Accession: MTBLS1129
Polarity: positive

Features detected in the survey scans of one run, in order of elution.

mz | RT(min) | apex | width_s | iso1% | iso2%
931.498 | 6.48 | 5.6e3 | 3 | 59 | 63
259.140 | 6.48 | 4.1e3 | 4 | - | -
143.953 | 6.48 | 3.8e3 | 5 | - | -
552.318 | 6.48 | 3.6e3 | 5 | - | -
736.908 | 6.49 | 1.7e4 | 5 | 34 | -
460.500 | 6.49 | 1.4e4 | 3 | - | -
251.149 | 6.49 | 1.4e4 | 3 | - | -
449.786 | 6.49 | 1.4e4 | 3 | 91 | -
870.490 | 6.49 | 1.4e4 | 3 | 37 | 15
442.535 | 6.49 | 1.3e4 | 2 | - | -
508.285 | 6.49 | 1.3e4 | 3 | 50 | -
443.724 | 6.49 | 1.1e4 | 2 | - | -
694.888 | 6.49 | 1.0e4 | 2 | 70 | -
482.584 | 6.49 | 6.8e3 | 2 | - | -
415.192 | 6.49 | 6.8e3 | 4 | - | -
468.761 | 6.49 | 5.6e3 | 4 | - | -
675.916 | 6.49 | 5.2e3 | 2 | 63 | -
761.586 | 6.49 | 5.0e3 | 21 | - | -
506.787 | 6.49 | 4.8e3 | 2 | - | -
590.329 | 6.49 | 4.7e3 | 7 | 47 | -
510.789 | 6.49 | 4.5e3 | 2 | - | -
914.032 | 6.49 | 4.2e3 | 2 | - | -
935.529 | 6.49 | 3.9e3 | 3 | - | -
260.658 | 6.49 | 2.4e4 | 4 | 30 | -
474.230 | 6.49 | 2.1e4 | 4 | - | -
230.638 | 6.49 | 1.5e4 | 4 | 35 | -
251.152 | 6.49 | 1.3e4 | 4 | - | -
238.785 | 6.49 | 1.2e4 | 3 | - | -
494.217 | 6.49 | 1.2e4 | 3 | 35 | 41
476.746 | 6.49 | 1.2e4 | 3 | - | -
518.773 | 6.49 | 6.7e3 | 3 | - | -
345.168 | 6.49 | 4.6e3 | 4 | - | -
464.763 | 6.49 | 4.4e3 | 3 | 65 | -
485.264 | 6.50 | 3.1e4 | 6 | - | -
522.252 | 6.50 | 2.0e4 | 3 | - | -
451.215 | 6.50 | 9.4e3 | 4 | - | -
322.630 | 6.50 | 7.8e3 | 11 | 36 | -
506.279 | 6.50 | 1.4e4 | 5 | 53 | -
257.601 | 6.50 | 8.9e3 | 5 | - | -
539.241 | 6.50 | 8.6e3 | 4 | 35 | -
130.967 | 6.51 | 7.3e3 | 26 | - | -
530.323 | 6.52 | 8.2e3 | 3 | - | -
644.263 | 6.52 | 4.8e3 | 11 | - | -
468.310 | 6.52 | 2.5e4 | 4 | 15 | -
629.315 | 6.52 | 1.6e4 | 7 | 26 | -
548.372 | 6.52 | 8.6e3 | 3 | 32 | -
327.288 | 6.52 | 8.2e3 | 4 | - | -
298.347 | 6.52 | 6.5e3 | 3 | - | -
625.391 | 6.52 | 6.5e3 | 33 | 38 | -
305.663 | 6.52 | 6.2e3 | 3 | 37 | -
564.298 | 6.52 | 4.6e3 | 6 | - | -
594.350 | 6.53 | 2.0e4 | 3 | 27 | 12
562.245 | 6.53 | 6.2e3 | 7 | - | -
363.319 | 6.53 | 5.8e3 | 3 | - | -
278.607 | 6.53 | 5.0e3 | 4 | - | -
400.305 | 6.53 | 4.3e3 | 5 | - | -
570.351 | 6.53 | 4.0e3 | 3 | - | -
414.357 | 6.53 | 1.4e4 | 4 | 23 | -
301.613 | 6.53 | 4.5e3 | 5 | - | -
300.992 | 6.54 | 7.9e3 | 5 | - | -
165.989 | 6.54 | 6.2e3 | 5 | - | -
274.656 | 6.54 | 6.2e3 | 3 | 36 | -
623.296 | 6.55 | 6.6e3 | 11 | - | -
367.286 | 6.55 | 3.6e3 | 3 | - | -
406.277 | 6.55 | 2.1e4 | 3 | 19 | -
533.387 | 6.55 | 8.3e3 | 10 | - | -
399.176 | 6.55 | 7.9e3 | 3 | 20 | -
508.297 | 6.55 | 5.7e3 | 3 | - | -
489.284 | 6.56 | 2.9e4 | 2 | 31 | -
435.287 | 6.56 | 2.2e4 | 21 | - | -
361.234 | 6.56 | 1.7e4 | 30 | - | -
411.092 | 6.56 | 6.6e3 | 3 | 38 | -
125.085 | 6.56 | 4.2e3 | 4 | - | -
637.266 | 6.56 | 2.5e4 | 5 | 23 | 6
621.298 | 6.56 | 2.3e4 | 6 | 30 | -
563.298 | 6.56 | 1.2e4 | 6 | - | -
605.546 | 6.56 | 3.9e3 | 7 | - | -
319.138 | 6.57 | 1.5e4 | 6 | 30 | -
279.096 | 6.57 | 1.1e4 | 3 | - | -
371.267 | 6.57 | 6.0e3 | 7 | 54 | -
428.336 | 6.57 | 4.1e3 | 14 | - | -
452.374 | 6.58 | 2.3e4 | 3 | 29 | -
326.377 | 6.58 | 5.5e3 | 3 | - | -
491.287 | 6.58 | 1.8e4 | 3 | 51 | -
512.308 | 6.59 | 1.6e4 | 3 | 56 | -
981.556 | 6.59 | 4.8e3 | 3 | 54 | -
246.125 | 6.59 | 6.3e3 | 5 | 32 | -
804.550 | 6.60 | 8.5e3 | 6 | 47 | -
549.273 | 6.60 | 5.3e3 | 2 | 41 | -
810.598 | 6.60 | 4.8e3 | 5 | - | -
441.208 | 6.61 | 2.1e4 | 5 | 20 | -
270.609 | 6.61 | 1.7e4 | 5 | 26 | -
502.764 | 6.61 | 1.2e4 | 3 | - | -
832.579 | 6.61 | 3.9e3 | 5 | - | -
725.555 | 6.61 | 2.5e4 | 5 | 38 | 9
475.296 | 6.61 | 1.6e4 | 2 | 43 | -
390.276 | 6.61 | 1.1e4 | 4 | 21 | -
733.913 | 6.61 | 6.9e3 | 3 | 77 | -
927.616 | 6.61 | 6.3e3 | 3 | 51 | -
440.410 | 6.61 | 6.0e3 | 3 | 31 | -
